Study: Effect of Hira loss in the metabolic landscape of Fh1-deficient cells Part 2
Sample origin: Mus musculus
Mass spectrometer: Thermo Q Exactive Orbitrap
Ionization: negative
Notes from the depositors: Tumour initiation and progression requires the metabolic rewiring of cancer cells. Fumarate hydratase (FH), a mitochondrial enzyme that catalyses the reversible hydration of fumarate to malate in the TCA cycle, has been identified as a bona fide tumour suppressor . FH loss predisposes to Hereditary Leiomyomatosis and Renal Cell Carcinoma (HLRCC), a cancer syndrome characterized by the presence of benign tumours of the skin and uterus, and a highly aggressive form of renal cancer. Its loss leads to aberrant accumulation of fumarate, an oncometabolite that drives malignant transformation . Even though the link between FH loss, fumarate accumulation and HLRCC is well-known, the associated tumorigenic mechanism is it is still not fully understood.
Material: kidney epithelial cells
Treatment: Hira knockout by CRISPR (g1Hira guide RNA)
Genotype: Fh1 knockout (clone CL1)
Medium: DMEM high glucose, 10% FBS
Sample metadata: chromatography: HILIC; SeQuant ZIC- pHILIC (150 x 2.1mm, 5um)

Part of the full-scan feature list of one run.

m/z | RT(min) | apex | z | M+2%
314.906 | 13.20 | 7.1e5 | - | -
625.948 | 13.20 | 4.1e5 | - | -
158.925 | 13.20 | 1.8e5 | - | -
608.838 | 13.20 | 1.3e5 | - | -
178.884 | 13.22 | 7.9e5 | - | -
134.895 | 13.22 | 7.8e5 | - | -
412.883 | 13.22 | 7.0e5 | - | -
197.895 | 13.22 | 6.5e5 | 1 | -
80.965 | 13.22 | 3.2e5 | - | -
194.900 | 13.22 | 2.9e5 | - | -
198.893 | 13.22 | 1.5e5 | - | -
146.046 | 13.22 | 1.5e5 | - | -
194.928 | 13.22 | 1.4e5 | - | -
406.035 | 13.22 | 1.4e5 | - | -
504.012 | 13.22 | 1.3e5 | - | -
601.989 | 13.22 | 1.0e5 | - | -
179.884 | 13.22 | 1.0e5 | - | -
402.011 | 13.24 | 8.4e5 | 1 | -
98.025 | 13.24 | 8.2e5 | - | -
338.067 | 13.24 | 2.1e5 | - | -
434.865 | 13.24 | 1.3e5 | - | -
532.842 | 13.24 | 1.2e5 | - | -
380.940 | 13.26 | 3.1e5 | - | -
387.046 | 13.28 | 1.2e5 | - | -
370.979 | 13.30 | 1.0e6 | 1 | -
87.009 | 13.30 | 4.9e5 | - | -
355.983 | 13.30 | 3.5e5 | - | -
289.068 | 13.30 | 3.3e5 | - | -
431.978 | 13.30 | 2.5e5 | - | -
551.937 | 13.30 | 1.4e5 | - | -
115.004 | 13.32 | 9.0e5 | - | -
84.009 | 13.32 | 7.1e5 | - | -
334.001 | 13.32 | 6.2e5 | 1 | -
422.017 | 13.32 | 5.9e5 | 1 | -
218.013 | 13.32 | 5.6e5 | - | -
88.988 | 13.32 | 3.0e5 | - | -
453.960 | 13.32 | 2.4e5 | - | -
258.006 | 13.32 | 1.5e5 | - | -
148.991 | 13.32 | 1.5e5 | - | -
209.030 | 13.32 | 1.4e5 | - | -
120.013 | 13.32 | 1.2e5 | - | -
213.186 | 13.32 | 1.2e5 | - | -
192.034 | 13.32 | 1.0e5 | - | -
191.020 | 13.35 | 9.3e5 | 1 | -
709.123 | 13.35 | 7.2e5 | 1 | 11
807.100 | 13.35 | 2.1e5 | - | -
333.991 | 13.35 | 1.8e5 | - | -
633.127 | 13.35 | 1.6e5 | - | -
284.911 | 13.37 | 7.6e5 | - | -
134.895 | 13.37 | 6.1e5 | - | -
101.024 | 13.37 | 4.6e5 | - | -
194.906 | 13.37 | 1.4e5 | - | -
731.105 | 13.37 | 1.3e5 | - | -
588.075 | 13.39 | 1.1e6 | 1 | 5
84.009 | 13.39 | 6.5e5 | - | -
371.539 | 13.39 | 5.8e5 | 2 | -
744.085 | 13.39 | 5.6e5 | 1 | -
306.067 | 13.39 | 1.5e5 | - | -
829.082 | 13.39 | 1.2e5 | - | -
112.052 | 13.41 | 3.6e5 | - | -
293.534 | 13.41 | 1.4e5 | - | -
88.988 | 13.43 | 8.1e5 | - | -
353.005 | 13.43 | 6.4e5 | 1 | -
554.123 | 13.43 | 4.8e5 | 1 | 12
275.089 | 13.43 | 2.5e5 | - | -
450.983 | 13.43 | 1.2e5 | - | -
129.056 | 13.45 | 3.9e5 | - | -
175.998 | 13.45 | 1.1e5 | - | -
336.887 | 13.45 | 1.1e5 | - | -
122.033 | 13.45 | 1.0e5 | - | -
117.019 | 13.47 | 1.3e6 | - | -
352.968 | 13.47 | 1.2e6 | 1 | -
98.956 | 13.47 | 6.4e5 | - | -
264.951 | 13.47 | 6.3e5 | - | -
362.929 | 13.47 | 1.6e5 | - | -
359.050 | 13.47 | 1.4e5 | - | -
338.979 | 13.47 | 1.2e5 | - | -
134.895 | 13.49 | 2.4e5 | - | -
246.941 | 13.49 | 1.9e5 | - | -
306.953 | 13.49 | 1.2e5 | - | -
84.009 | 13.51 | 7.5e5 | - | -
148.964 | 13.51 | 3.4e5 | - | -
267.900 | 13.51 | 1.7e5 | - | -
465.982 | 13.51 | 1.4e5 | - | -
244.952 | 13.51 | 1.2e5 | - | -
412.871 | 13.51 | 1.1e5 | - | -
73.029 | 13.53 | 5.6e5 | - | -
359.040 | 13.53 | 2.2e5 | - | -
404.043 | 13.53 | 1.8e5 | - | -
234.158 | 13.53 | 1.4e5 | - | -
178.922 | 13.53 | 1.3e5 | - | -
107.050 | 13.53 | 1.1e5 | - | -
87.045 | 13.56 | 1.3e6 | - | -
247.057 | 13.56 | 4.9e5 | 1 | -
603.958 | 13.56 | 2.9e5 | 1 | -
118.942 | 13.56 | 1.9e5 | - | -
218.905 | 13.56 | 1.7e5 | - | -
99.045 | 13.56 | 1.4e5 | - | -
229.047 | 13.56 | 1.3e5 | - | -
246.932 | 13.56 | 1.1e5 | - | -
176.917 | 13.58 | 3.6e5 | - | -
97.959 | 13.58 | 3.5e5 | - | -
314.877 | 13.58 | 2.8e5 | - | -
336.859 | 13.58 | 2.3e5 | - | -
406.015 | 13.58 | 2.2e5 | - | -
308.048 | 13.58 | 2.1e5 | - | -
314.886 | 13.58 | 1.9e5 | - | -
345.025 | 13.58 | 1.3e5 | - | -
723.909 | 13.58 | 1.1e5 | - | -
292.905 | 13.58 | 1.0e5 | - | -
276.842 | 13.58 | 1.0e5 | - | -
87.009 | 13.60 | 5.0e5 | - | -
195.927 | 13.60 | 4.1e5 | - | -
625.939 | 13.60 | 1.4e5 | - | -
232.884 | 13.60 | 9.9e4 | - | -
129.019 | 13.62 | 1.1e6 | 1 | -
85.030 | 13.62 | 5.9e5 | 1 | -
216.919 | 13.62 | 3.8e5 | - | -
174.937 | 13.62 | 1.5e5 | - | -
314.896 | 13.64 | 3.5e5 | - | -
292.914 | 13.66 | 2.0e5 | - | -
117.019 | 13.68 | 1.2e6 | - | -
138.020 | 13.68 | 7.2e5 | - | -
84.009 | 13.68 | 6.6e5 | - | -
112.052 | 13.68 | 3.6e5 | - | -
254.904 | 13.68 | 1.6e5 | - | -
602.923 | 13.70 | 6.1e5 | 1 | -
293.045 | 13.70 | 3.1e5 | - | -
294.862 | 13.70 | 9.9e4 | - | -
580.939 | 13.72 | 7.4e5 | 1 | -
402.995 | 13.72 | 5.4e5 | 1 | -
196.885 | 13.72 | 3.9e5 | - | -
244.997 | 13.72 | 2.6e5 | - | -
372.985 | 13.72 | 1.5e5 | - | -
678.916 | 13.72 | 1.5e5 | - | -
194.900 | 13.72 | 1.3e5 | - | -
493.946 | 13.72 | 1.0e5 | - | -
504.929 | 13.75 | 7.4e5 | 1 | 16
625.948 | 13.75 | 1.0e5 | - | -
442.017 | 13.77 | 1.3e6 | 1 | -
154.966 | 13.77 | 5.0e5 | - | -
251.962 | 13.77 | 3.3e5 | 2 | -
290.968 | 13.77 | 2.7e5 | - | -
354.062 | 13.77 | 1.0e5 | - | -
116.929 | 13.79 | 6.5e5 | - | -
134.895 | 13.79 | 6.0e5 | - | -
115.004 | 13.79 | 4.5e5 | - | -
700.895 | 13.79 | 2.5e5 | - | -
859.291 | 13.79 | 2.2e5 | - | -
284.911 | 13.79 | 2.1e5 | - | -
136.892 | 13.79 | 1.7e5 | - | -
297.047 | 13.79 | 1.4e5 | - | -
504.945 | 13.81 | 1.6e5 | - | -
539.995 | 13.83 | 1.2e5 | - | -
604.071 | 13.85 | 5.0e5 | 1 | -
87.045 | 13.87 | 1.2e6 | - | -
78.959 | 13.87 | 7.1e5 | - | -
84.009 | 13.87 | 6.5e5 | - | -
85.030 | 13.87 | 4.5e5 | - | -
288.988 | 13.87 | 1.1e5 | - | -
510.861 | 13.87 | 9.9e4 | - | -
252.018 | 13.89 | 4.1e5 | - | -
412.883 | 13.89 | 3.3e5 | - | -
275.018 | 13.89 | 2.6e5 | - | -
859.792 | 13.89 | 1.6e5 | 2 | -
390.901 | 13.89 | 1.5e5 | - | -
111.009 | 13.91 | 8.0e5 | - | -
73.030 | 13.94 | 5.5e5 | - | -
404.055 | 13.94 | 1.5e5 | - | -
292.924 | 13.96 | 8.9e5 | - | -
78.959 | 13.96 | 7.1e5 | - | -
118.051 | 13.96 | 3.4e5 | - | -
282.962 | 13.96 | 1.9e5 | - | -
176.936 | 14.00 | 9.6e5 | - | -
314.906 | 14.00 | 4.4e5 | - | -
334.880 | 14.00 | 1.3e5 | - | -
85.030 | 14.02 | 5.0e5 | - | -
98.025 | 14.06 | 7.9e5 | - | -
102.064 | 14.06 | 4.5e5 | - | -
579.955 | 14.06 | 2.4e5 | - | -
370.021 | 14.06 | 2.4e5 | - | -
251.470 | 14.06 | 2.1e5 | 2 | -
560.045 | 14.08 | 3.9e5 | 1 | -
503.945 | 14.08 | 1.5e5 | - | -
601.938 | 14.08 | 1.5e5 | - | -
484.049 | 14.08 | 1.2e5 | - | -
205.160 | 14.08 | 1.1e5 | - | -
191.129 | 14.08 | 9.8e4 | - | -
191.029 | 14.12 | 1.5e5 | - | -
87.009 | 14.15 | 5.5e5 | - | -
542.048 | 14.15 | 4.0e5 | 1 | -
640.025 | 14.15 | 2.0e5 | - | -
188.545 | 14.15 | 1.5e5 | - | -
762.085 | 14.15 | 1.2e5 | - | -
738.002 | 14.15 | 1.1e5 | - | -
152.535 | 14.15 | 9.7e4 | - | -
117.019 | 14.17 | 1.2e6 | - | -
111.009 | 14.17 | 9.1e5 | 1 | -
210.540 | 14.17 | 8.9e5 | 2 | -
520.066 | 14.17 | 6.6e5 | 1 | -
